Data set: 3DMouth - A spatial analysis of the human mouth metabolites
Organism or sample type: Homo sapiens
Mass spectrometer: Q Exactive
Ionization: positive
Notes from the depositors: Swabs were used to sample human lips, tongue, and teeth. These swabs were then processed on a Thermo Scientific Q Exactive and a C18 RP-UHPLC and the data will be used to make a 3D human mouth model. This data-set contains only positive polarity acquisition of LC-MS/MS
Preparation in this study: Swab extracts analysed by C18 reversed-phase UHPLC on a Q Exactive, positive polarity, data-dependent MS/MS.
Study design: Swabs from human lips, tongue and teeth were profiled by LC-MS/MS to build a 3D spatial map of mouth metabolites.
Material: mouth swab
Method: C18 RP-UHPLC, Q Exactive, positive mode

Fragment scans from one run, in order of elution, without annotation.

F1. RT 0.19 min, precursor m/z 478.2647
(96.1238 45), (111.0450 50), (155.0703 706), (173.0831 204), (217.1096 76), (331.9435 53), (389.1863 196), (433.2068 1000), (434.2112 277), (478.2651 538)

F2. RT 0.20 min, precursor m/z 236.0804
(155.0702 273), (163.0278 121), (169.9328 186), (183.9122 261), (201.9225 282), (203.9383 252), (213.9224 1000), (219.9337 106), (231.9330 175), (236.0802 375)

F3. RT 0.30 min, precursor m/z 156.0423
(95.0609 15), (100.0761 35), (106.9922 13), (110.0715 261), (111.0749 14), (112.0526 14), (115.0993 13), (125.0026 29), (130.0629 125), (156.0420 1000)

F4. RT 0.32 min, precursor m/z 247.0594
(112.8960 132), (114.0916 91), (114.8934 75), (115.0947 53), (118.0864 1000), (132.1019 65), (212.8515 80), (247.0590 214)

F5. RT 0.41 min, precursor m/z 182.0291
(113.9639 290), (116.9663 156), (123.0442 148), (130.9818 193), (131.9740 126), (136.0756 403), (144.9974 154), (159.0130 1000), (160.0135 107), (165.0544 155)

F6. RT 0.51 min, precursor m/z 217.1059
(83.0487 72), (101.0601 53), (111.0443 236), (129.0547 98), (155.0702 471), (156.0738 57), (172.9525 132), (173.0808 299), (190.9638 49), (217.1050 1000)

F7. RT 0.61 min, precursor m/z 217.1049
(83.0497 49), (101.0600 34), (111.0443 146), (129.0546 58), (155.0701 291), (172.9526 55), (173.0807 183), (194.9433 39), (200.0429 46), (217.1046 1000)

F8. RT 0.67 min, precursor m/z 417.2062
(111.0456 165), (129.0561 65), (149.0721 49), (155.0703 458), (173.0810 409), (192.0766 1000), (209.1035 488), (210.1086 72), (217.1073 256), (345.1592 72)

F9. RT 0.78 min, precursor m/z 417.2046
(111.0456 123), (149.0724 49), (155.0723 287), (173.0811 216), (192.0766 1000), (193.0829 136), (209.1032 541), (217.1105 151), (289.0446 72)

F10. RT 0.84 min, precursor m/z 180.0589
(111.9687 39), (124.0506 148), (130.9819 72), (142.0610 74), (147.0810 22), (158.9767 69), (163.0525 25), (165.0353 52), (174.9847 41), (180.0589 1000)

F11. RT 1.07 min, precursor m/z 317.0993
(102.0916 955), (103.0957 106), (123.1184 390), (159.0667 265), (176.0937 134), (216.1263 1000), (217.1293 163), (228.0887 97), (275.1125 107), (294.8702 173)

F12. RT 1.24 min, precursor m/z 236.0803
(155.0724 463), (163.0299 203), (169.9351 122), (183.9147 254), (201.9225 305), (203.9413 161), (213.9224 1000), (214.0889 155), (231.9329 167), (236.0802 806)

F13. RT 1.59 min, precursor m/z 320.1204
(83.9576 603), (84.9608 559), (87.0453 1000), (115.8970 702), (155.0724 924), (181.1773 610), (208.9181 601), (214.0611 858), (232.2007 601), (289.1303 831)

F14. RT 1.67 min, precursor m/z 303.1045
(100.0767 392), (123.0929 388), (155.0718 1000), (184.2310 277), (187.0603 418), (208.8849 542), (216.9957 255), (226.8957 494), (253.8838 472), (299.2877 257)

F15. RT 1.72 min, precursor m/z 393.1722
(91.9277 19), (140.0698 75), (149.0234 348), (150.0268 184), (151.0309 22), (155.0714 22), (167.0352 17), (292.9963 18), (352.8773 18), (393.1721 1000)

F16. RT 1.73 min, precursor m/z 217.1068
(83.0497 167), (101.0601 100), (111.0443 404), (129.0547 169), (155.0701 1000), (156.0735 109), (173.0808 430), (194.9434 226), (199.0978 71), (217.1098 763)

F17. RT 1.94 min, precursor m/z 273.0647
(119.0018 199), (126.0914 132), (145.0192 120), (163.0277 1000), (181.0410 240), (188.0794 258), (214.0585 385), (231.0855 202), (257.0641 325), (273.0644 878)

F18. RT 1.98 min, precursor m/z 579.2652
(214.0585 232), (301.1268 1000), (302.1299 192)

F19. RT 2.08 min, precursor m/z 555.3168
(145.0738 156), (189.0659 45), (289.1216 55), (289.1519 1000), (290.1548 179)

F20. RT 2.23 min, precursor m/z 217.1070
(83.0497 147), (101.0601 137), (111.0444 527), (129.0547 192), (155.0702 1000), (156.0759 106), (173.0809 643), (194.9436 217), (199.0968 79), (217.1098 821)

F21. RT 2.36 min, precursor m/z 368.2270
(89.0610 77), (151.0886 313), (152.0925 102), (155.0719 77), (173.0833 113), (217.1068 366), (239.0887 1000), (240.0925 129), (275.0646 83), (293.0754 120)

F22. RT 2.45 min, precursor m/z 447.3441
(89.0610 43), (103.0768 41), (151.0885 42), (155.0723 52), (229.0408 41), (301.0590 1000), (302.0658 60), (319.0695 320)

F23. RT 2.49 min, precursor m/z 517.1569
(301.0272 50), (301.0591 1000), (302.0627 154), (319.0696 326), (320.0733 45)

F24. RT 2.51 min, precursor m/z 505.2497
(182.1902 415), (239.0661 67), (239.0886 1000), (240.0924 103), (289.1518 208), (290.1591 40), (291.0343 41), (309.0468 51)

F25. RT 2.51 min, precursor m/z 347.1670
(88.0762 1000), (155.0722 71), (182.1933 67), (262.1182 341), (301.1665 48)

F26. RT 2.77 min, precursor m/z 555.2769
(276.1982 24), (555.2773 1000)

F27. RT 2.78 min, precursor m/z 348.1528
(157.0833 26), (175.0450 88), (188.0793 216), (189.0828 27), (214.0590 31), (232.0690 432), (233.0724 56), (331.1264 29), (348.1528 1000)

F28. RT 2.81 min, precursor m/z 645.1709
(119.0017 67), (145.0170 76), (163.0276 624), (181.0382 142), (191.0226 921), (192.0259 56), (209.0331 152), (365.0653 1000), (366.0684 190), (383.0757 156)

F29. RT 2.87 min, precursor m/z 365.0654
(84.9601 74), (119.0018 140), (137.0121 61), (145.0171 93), (163.0277 952), (181.0382 250), (191.0226 1000), (192.0258 65), (209.0332 148), (365.0656 322)

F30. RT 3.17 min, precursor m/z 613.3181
(613.1819 33), (613.2263 36), (613.3190 1000)
